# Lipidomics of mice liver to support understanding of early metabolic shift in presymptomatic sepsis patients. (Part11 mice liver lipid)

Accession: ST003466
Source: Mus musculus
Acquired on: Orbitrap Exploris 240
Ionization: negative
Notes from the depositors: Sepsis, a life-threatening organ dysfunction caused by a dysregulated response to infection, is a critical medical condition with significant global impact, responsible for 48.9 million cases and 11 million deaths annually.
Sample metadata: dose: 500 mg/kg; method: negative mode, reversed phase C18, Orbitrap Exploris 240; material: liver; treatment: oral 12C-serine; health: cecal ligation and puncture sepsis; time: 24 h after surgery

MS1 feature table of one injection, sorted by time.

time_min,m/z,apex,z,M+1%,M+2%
9.35,1122.452,6.9e4,-,-,-
9.36,222.028,1.0e5,-,-,-
9.37,271.921,1.2e5,-,-,-
9.37,698.512,1.1e5,-,-,-
9.37,522.195,9.3e4,-,-,-
9.38,239.903,1.2e5,-,-,-
9.38,1072.514,8.8e4,-,-,-
9.38,878.509,8.4e4,-,-,-
9.38,998.510,7.6e4,1,50,-
9.38,949.507,7.1e4,-,-,-
9.39,995.501,1.9e5,1,53,-
9.39,225.897,1.8e5,-,-,-
9.39,991.509,1.1e5,-,-,-
9.39,1048.513,8.7e4,-,-,-
9.39,1131.478,7.9e4,-,-,-
9.39,231.871,7.4e4,-,-,-
9.40,249.978,3.3e5,-,-,-
9.40,239.949,2.1e5,-,-,-
9.40,1010.555,1.4e5,-,-,-
9.40,1063.488,1.3e5,-,-,-
9.40,241.947,1.1e5,-,-,-
9.40,941.495,1.1e5,-,-,-
9.40,205.988,8.1e4,-,-,-
9.40,1125.460,7.9e4,1,63,-
9.40,300.013,7.1e4,-,-,-
9.41,797.549,2.4e5,1,23,-
9.41,863.536,2.2e5,-,-,-
9.41,1019.503,1.5e5,-,-,-
9.41,744.554,1.2e5,-,-,-
9.41,1085.129,1.2e5,1,94,-
9.41,865.536,7.8e4,-,-,-
9.41,1021.500,6.4e4,-,-,-
9.42,924.509,3.1e5,1,49,-
9.42,825.472,1.4e5,-,-,-
9.42,932.520,1.1e5,-,-,-
9.42,842.591,9.3e4,-,-,-
9.42,201.147,8.6e4,-,-,-
9.42,1102.526,8.4e4,-,-,-
9.42,879.520,8.4e4,-,-,-
9.42,1049.516,6.8e4,-,-,-
9.43,918.555,4.0e5,1,59,31
9.43,607.328,2.4e5,-,-,-
9.43,729.526,2.3e5,1,28,-
9.43,966.550,2.3e5,-,-,-
9.43,940.490,1.7e5,-,-,-
9.43,1066.497,9.4e4,-,-,-
9.43,931.525,8.9e4,-,-,-
9.43,937.541,7.6e4,-,-,-
9.44,1132.479,2.3e5,-,-,-
9.44,208.977,1.4e5,-,-,-
9.44,950.508,1.1e5,1,87,-
9.44,987.546,1.1e5,-,-,-
9.44,203.074,9.8e4,-,-,-
9.44,1009.479,8.4e4,1,55,-
9.44,1116.503,7.5e4,-,-,-
9.44,1025.517,7.2e4,-,-,-
9.44,960.498,6.7e4,-,-,-
9.46,953.511,1.2e5,1,83,62
9.46,745.555,1.1e5,-,-,-
9.46,1096.509,1.1e5,-,-,-
9.46,826.477,7.1e4,-,-,-
9.46,1201.470,6.6e4,-,-,-
9.47,936.539,3.8e5,-,-,-
9.47,956.523,2.4e5,1,58,-
9.47,1018.494,1.5e5,-,-,-
9.47,890.549,1.1e5,-,-,-
9.47,967.555,1.1e5,-,-,-
9.47,982.135,7.5e4,-,-,-
9.47,804.731,6.4e4,-,-,-
9.48,1070.508,3.9e5,-,-,-
9.48,864.533,2.1e5,-,-,-
9.48,818.567,1.0e5,1,81,-
9.49,857.541,3.2e5,-,-,-
9.49,1064.491,3.1e5,1,58,-
9.49,1009.548,2.3e5,-,-,-
9.49,930.521,2.2e5,-,-,-
9.49,993.499,1.5e5,-,-,-
9.49,946.505,1.2e5,1,84,-
9.49,817.553,8.9e4,-,-,-
9.49,828.632,7.8e4,-,-,-
9.49,1087.490,7.7e4,-,-,-
9.49,1054.465,6.7e4,-,-,-
9.49,875.145,6.6e4,-,-,-
9.50,727.108,2.2e5,1,70,53
9.50,942.556,1.4e5,-,-,-
9.50,1024.511,1.0e5,-,-,-
9.50,1139.501,9.0e4,-,-,-
9.50,1194.452,7.1e4,-,-,-
9.50,1154.469,6.7e4,1,74,-
9.51,961.212,3.5e5,1,69,60
9.51,1071.512,2.0e5,-,-,-
9.51,907.207,1.9e5,1,78,75
9.51,921.151,7.4e4,-,-,-
9.51,203.978,7.0e4,-,-,-
9.51,1128.472,6.7e4,1,54,-
9.52,992.495,2.1e5,-,-,-
9.52,1200.468,1.3e5,-,-,-
9.52,1034.537,1.3e5,-,-,-
9.52,1008.474,1.2e5,-,-,-
9.52,827.628,1.2e5,-,-,-
